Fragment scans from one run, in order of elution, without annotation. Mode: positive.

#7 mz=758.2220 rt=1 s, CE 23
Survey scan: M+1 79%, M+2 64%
strong (>30%): 503.107 429.088 415.036 359.029 355.070 299.062
medium (5-30%): 758.221 722.964 623.560 390.043 369.121 341.019 295.103 281.051 239.095 225.043 221.085 167.055
weak (<5%): 177.091 88.978

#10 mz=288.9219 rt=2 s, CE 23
strong (>30%): 220.934 175.868 105.003

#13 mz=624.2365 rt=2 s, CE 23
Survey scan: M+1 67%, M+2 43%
strong (>30%): 538.255 507.011 239.095 230.898 150.088 99.922 80.981

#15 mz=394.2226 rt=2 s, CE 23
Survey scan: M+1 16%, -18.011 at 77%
strong (>30%): 368.350 247.770 195.811 153.048 137.826

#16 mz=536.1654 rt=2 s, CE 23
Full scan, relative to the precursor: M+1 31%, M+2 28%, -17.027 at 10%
strong (>30%): 503.108 415.037 345.686 306.824 299.061 281.051
medium (5-30%): 391.438 316.820 213.048 210.176 193.861 109.842

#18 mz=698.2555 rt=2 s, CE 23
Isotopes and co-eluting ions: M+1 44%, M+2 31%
strong (>30%): 483.984 369.123 295.104 239.095 232.067 221.085 216.035 168.907 117.834 73.985

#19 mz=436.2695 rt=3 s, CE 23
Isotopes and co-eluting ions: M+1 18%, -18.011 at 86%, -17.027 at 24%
strong (>30%): 357.337 280.815 268.107 88.878

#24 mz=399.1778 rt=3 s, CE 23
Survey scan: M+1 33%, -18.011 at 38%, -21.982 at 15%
strong (>30%): 399.178
weak (<5%): 394.938 327.069 251.789 199.978 152.089 127.120 115.016

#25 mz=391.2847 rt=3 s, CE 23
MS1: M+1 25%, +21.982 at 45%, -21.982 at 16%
strong (>30%): 326.254 312.425 107.593 97.799 86.068 79.826 75.378 69.114 67.046

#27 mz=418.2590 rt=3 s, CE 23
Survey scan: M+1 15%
strong (>30%): 358.116 202.066 185.187 88.978 54.954

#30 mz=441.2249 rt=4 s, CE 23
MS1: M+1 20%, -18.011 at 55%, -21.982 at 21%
strong (>30%): 441.225
medium (5-30%): 403.129 182.176
weak (<5%): 247.807

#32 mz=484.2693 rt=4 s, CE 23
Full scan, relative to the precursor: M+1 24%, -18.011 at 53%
strong (>30%): 484.273 221.239 106.910 84.996

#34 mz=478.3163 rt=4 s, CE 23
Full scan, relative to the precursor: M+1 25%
strong (>30%): 412.906 125.888 94.030 84.050 60.026

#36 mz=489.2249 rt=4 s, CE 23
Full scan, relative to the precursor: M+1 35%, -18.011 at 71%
strong (>30%): 489.225
medium (5-30%): 366.051 349.092 202.089 87.069 84.913 55.015

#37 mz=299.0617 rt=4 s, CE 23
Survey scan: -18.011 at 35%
strong (>30%): 225.128 223.214 202.089 98.046 70.088

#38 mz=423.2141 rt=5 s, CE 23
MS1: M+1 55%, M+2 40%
strong (>30%): 423.214
medium (5-30%): 376.793 263.260 96.966 88.966 51.037

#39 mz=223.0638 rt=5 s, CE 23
strong (>30%): 223.064
medium (5-30%): 202.089 180.218 145.190 87.902 56.907

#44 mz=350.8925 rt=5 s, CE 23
strong (>30%): 282.905 223.335 211.531 90.976 83.621 60.451 53.906 52.496

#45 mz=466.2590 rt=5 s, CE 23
strong (>30%): 257.746 202.089 200.074 184.096 164.818 55.942 52.944

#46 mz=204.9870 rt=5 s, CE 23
strong (>30%): 204.987 202.089
medium (5-30%): 83.948

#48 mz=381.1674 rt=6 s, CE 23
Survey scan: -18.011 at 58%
strong (>30%): 381.167
medium (5-30%): 335.252 199.929 188.786 74.053 57.075

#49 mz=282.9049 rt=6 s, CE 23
strong (>30%): 254.919 244.196 229.759 126.099

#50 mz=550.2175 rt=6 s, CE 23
strong (>30%): 433.709 420.969 402.909 135.999 124.002 122.009 89.902 84.931 60.950

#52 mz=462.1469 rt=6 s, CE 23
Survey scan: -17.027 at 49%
strong (>30%): 420.490 194.320 109.365 95.848 81.604 80.767 67.739 58.574 56.229

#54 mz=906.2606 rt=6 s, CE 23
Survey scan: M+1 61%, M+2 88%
strong (>30%): 868.530 393.684 355.070 342.660 299.062 285.190 202.089 176.948 125.895 110.875

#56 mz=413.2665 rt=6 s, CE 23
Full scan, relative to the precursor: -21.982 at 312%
strong (>30%): 413.266 202.089
medium (5-30%): 267.307 198.965 97.096

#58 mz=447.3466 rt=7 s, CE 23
strong (>30%): 432.122 429.151 258.978 247.980 212.081 202.066 172.149

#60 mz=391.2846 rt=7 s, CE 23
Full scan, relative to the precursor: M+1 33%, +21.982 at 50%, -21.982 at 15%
strong (>30%): 339.090 273.339 162.935 102.848

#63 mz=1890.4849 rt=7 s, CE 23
strong (>30%): 1530.242 720.028 455.861 230.177 212.278 199.261 162.227

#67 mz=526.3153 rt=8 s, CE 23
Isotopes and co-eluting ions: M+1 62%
strong (>30%): 462.716 385.339 282.843 63.082

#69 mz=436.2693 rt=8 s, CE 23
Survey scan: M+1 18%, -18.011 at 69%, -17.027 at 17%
strong (>30%): 380.002 285.984 73.070 73.064

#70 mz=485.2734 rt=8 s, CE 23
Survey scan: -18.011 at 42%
strong (>30%): 348.034 294.076 145.854 132.848 80.042 76.018 55.897

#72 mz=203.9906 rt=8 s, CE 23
strong (>30%): 203.991
medium (5-30%): 140.174 86.085 69.935 63.930

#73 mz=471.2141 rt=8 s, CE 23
strong (>30%): 471.213
medium (5-30%): 208.074 189.127 130.954 101.991 67.981 63.086 59.019

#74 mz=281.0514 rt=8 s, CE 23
strong (>30%): 281.051 99.139 97.997 68.885 53.010

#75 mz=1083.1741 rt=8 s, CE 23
strong (>30%): 991.044 775.594 690.523 653.886 535.837 299.910 209.990 156.119 146.158

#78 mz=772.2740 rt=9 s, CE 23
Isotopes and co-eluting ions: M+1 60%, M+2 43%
strong (>30%): 656.280 598.901 295.105 242.771 237.036 89.019 88.918 80.948

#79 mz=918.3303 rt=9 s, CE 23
strong (>30%): 899.172 727.970 609.116 442.702 238.038 202.089 186.119

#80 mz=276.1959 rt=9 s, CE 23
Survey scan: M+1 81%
strong (>30%): 276.195 208.267 112.207 108.511 85.281 72.777 55.308 52.368

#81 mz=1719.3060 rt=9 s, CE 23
strong (>30%): 1587.052 1415.549 815.777 741.052 628.666 530.711 445.783 441.536 251.666 243.807 203.900 194.154 184.934 152.452

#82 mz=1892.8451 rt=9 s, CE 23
strong (>30%): 681.735 621.628 581.219 576.131 294.175 291.695 275.756 202.066

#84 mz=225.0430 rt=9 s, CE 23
strong (>30%): 225.043 204.170 202.089 114.943

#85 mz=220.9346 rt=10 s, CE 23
strong (>30%): 123.016 90.977
medium (5-30%): 136.174

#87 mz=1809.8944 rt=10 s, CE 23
strong (>30%): 1254.330 300.929 179.777 162.652

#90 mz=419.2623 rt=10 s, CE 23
strong (>30%): 398.869 364.187 353.676 210.800

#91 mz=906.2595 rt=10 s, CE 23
strong (>30%): 643.499 446.364 324.213 264.853 207.151 172.801 156.128

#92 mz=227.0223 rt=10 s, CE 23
strong (>30%): 166.679 131.149 104.892 100.539 92.581 74.944 50.182

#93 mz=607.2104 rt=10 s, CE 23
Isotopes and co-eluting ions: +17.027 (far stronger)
strong (>30%): 579.299 573.972 514.733 239.097 221.949 196.218 182.064 159.951

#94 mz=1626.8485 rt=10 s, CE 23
strong (>30%): 1550.823 1277.541 1032.212 652.709 202.089 177.128 163.645

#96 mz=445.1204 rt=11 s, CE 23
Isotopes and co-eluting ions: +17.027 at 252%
strong (>30%): 403.674 359.028 137.084 119.107

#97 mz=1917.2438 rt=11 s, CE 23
strong (>30%): 1360.276 690.701 596.714 329.437 284.028 262.786 262.497 220.851 170.160

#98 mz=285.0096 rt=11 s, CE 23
strong (>30%): 176.145 57.017

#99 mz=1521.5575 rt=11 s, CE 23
strong (>30%): 1313.961 940.505 647.288 389.730 160.936 153.036

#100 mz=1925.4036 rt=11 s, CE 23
strong (>30%): 1085.304 202.089 202.066 182.814 168.382

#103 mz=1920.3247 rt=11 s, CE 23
strong (>30%): 1528.197 1484.560 1120.841 616.900 359.017 341.507 316.352 295.971 290.129 256.593 210.139 191.335 175.601 174.479

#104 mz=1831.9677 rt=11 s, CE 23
strong (>30%): 1450.790 1221.137 523.397 504.282 433.741 397.468 344.421 233.042 200.064

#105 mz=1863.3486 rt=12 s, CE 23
strong (>30%): 1430.861 1286.685 344.056 335.858 305.059 242.627 206.012

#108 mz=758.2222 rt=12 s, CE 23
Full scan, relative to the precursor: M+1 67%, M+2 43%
strong (>30%): 503.107 429.089 415.037 359.029 355.070 299.062 281.051
medium (5-30%): 758.223 369.124 341.017 295.103 239.095 225.043 221.085 167.056 149.045 120.084 107.967
weak (<5%): 638.854 417.708 253.960 80.948

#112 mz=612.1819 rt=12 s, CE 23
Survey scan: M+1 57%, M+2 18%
strong (>30%): 358.070 357.069 356.071 355.070
medium (5-30%): 323.919 245.954 209.763 180.048 66.017

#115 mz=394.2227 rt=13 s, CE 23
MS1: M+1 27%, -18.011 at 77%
strong (>30%): 353.165 212.016 188.801 88.978

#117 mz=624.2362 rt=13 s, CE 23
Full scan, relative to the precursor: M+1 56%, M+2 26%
strong (>30%): 617.637 533.289 354.220 353.122 349.038 323.936 310.842 287.031 246.009 221.085 202.066

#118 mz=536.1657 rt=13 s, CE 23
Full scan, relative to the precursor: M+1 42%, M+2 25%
strong (>30%): 299.062
medium (5-30%): 415.036 323.918 281.051 206.915 193.022 156.876 144.987

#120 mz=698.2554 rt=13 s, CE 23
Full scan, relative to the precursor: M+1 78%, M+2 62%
strong (>30%): 633.638 561.770 553.281 369.123 309.773 295.103 239.095 221.085 113.118 93.900 80.948 73.984

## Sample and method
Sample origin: Homo sapiens
Instrument: Thermo Orbitrap Exploris 240
Material: cultured fibroblast cells
Strain: HFF-hTERT fibroblasts
Time: 48 hours post infection
Treatment: mock infection
This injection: infection status: Uninfected; chromatography: Reversed phase; Phenomenex Kinetex C18 (100 x 2.1mm,2.6um)
Data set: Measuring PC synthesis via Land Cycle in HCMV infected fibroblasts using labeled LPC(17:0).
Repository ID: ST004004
